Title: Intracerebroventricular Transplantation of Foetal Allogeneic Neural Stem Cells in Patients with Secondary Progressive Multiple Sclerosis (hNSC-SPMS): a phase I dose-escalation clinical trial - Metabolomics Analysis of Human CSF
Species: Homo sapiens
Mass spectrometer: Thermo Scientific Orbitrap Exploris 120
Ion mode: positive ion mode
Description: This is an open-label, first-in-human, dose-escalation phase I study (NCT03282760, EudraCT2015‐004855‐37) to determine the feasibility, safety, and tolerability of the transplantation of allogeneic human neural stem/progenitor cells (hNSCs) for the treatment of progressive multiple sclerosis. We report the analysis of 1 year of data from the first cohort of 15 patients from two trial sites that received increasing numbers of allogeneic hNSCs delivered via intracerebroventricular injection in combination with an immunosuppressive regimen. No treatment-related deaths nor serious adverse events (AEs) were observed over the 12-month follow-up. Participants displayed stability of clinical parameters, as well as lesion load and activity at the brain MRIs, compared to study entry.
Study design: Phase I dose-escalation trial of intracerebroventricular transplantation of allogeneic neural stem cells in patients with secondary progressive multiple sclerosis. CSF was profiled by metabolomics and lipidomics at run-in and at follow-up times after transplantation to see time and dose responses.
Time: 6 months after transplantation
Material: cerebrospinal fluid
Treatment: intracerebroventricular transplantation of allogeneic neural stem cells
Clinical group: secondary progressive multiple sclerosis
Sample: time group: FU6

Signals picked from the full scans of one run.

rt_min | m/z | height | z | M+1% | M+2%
4.93 | 258.887 | 1.2e5 | - | - | -
4.93 | 160.966 | 4.2e4 | - | - | -
4.93 | 264.381 | 1.0e5 | - | - | -
4.93 | 292.877 | 5.5e4 | - | - | -
4.94 | 266.884 | 2.8e5 | - | - | -
4.94 | 250.397 | 4.3e4 | - | - | -
4.95 | 292.376 | 4.4e5 | - | - | -
4.95 | 250.383 | 4.2e4 | - | - | -
4.95 | 258.404 | 4.1e4 | - | - | -
4.95 | 260.894 | 3.6e4 | - | - | -
4.95 | 255.376 | 3.0e5 | - | - | -
4.95 | 99.014 | 1.8e5 | - | - | -
4.95 | 261.891 | 1.1e5 | - | - | -
4.95 | 254.378 | 7.6e4 | - | - | -
4.95 | 570.713 | 5.2e4 | - | - | -
4.96 | 246.370 | 7.9e4 | - | - | -
4.96 | 267.385 | 4.6e4 | - | - | -
4.96 | 280.868 | 4.3e4 | - | - | -
4.96 | 90.008 | 8.6e4 | - | - | -
4.96 | 291.378 | 1.2e5 | - | - | -
4.96 | 252.886 | 1.2e5 | - | - | -
4.96 | 283.370 | 7.9e4 | - | - | -
4.96 | 255.876 | 4.0e4 | - | - | -
4.97 | 265.886 | 6.7e4 | - | - | -
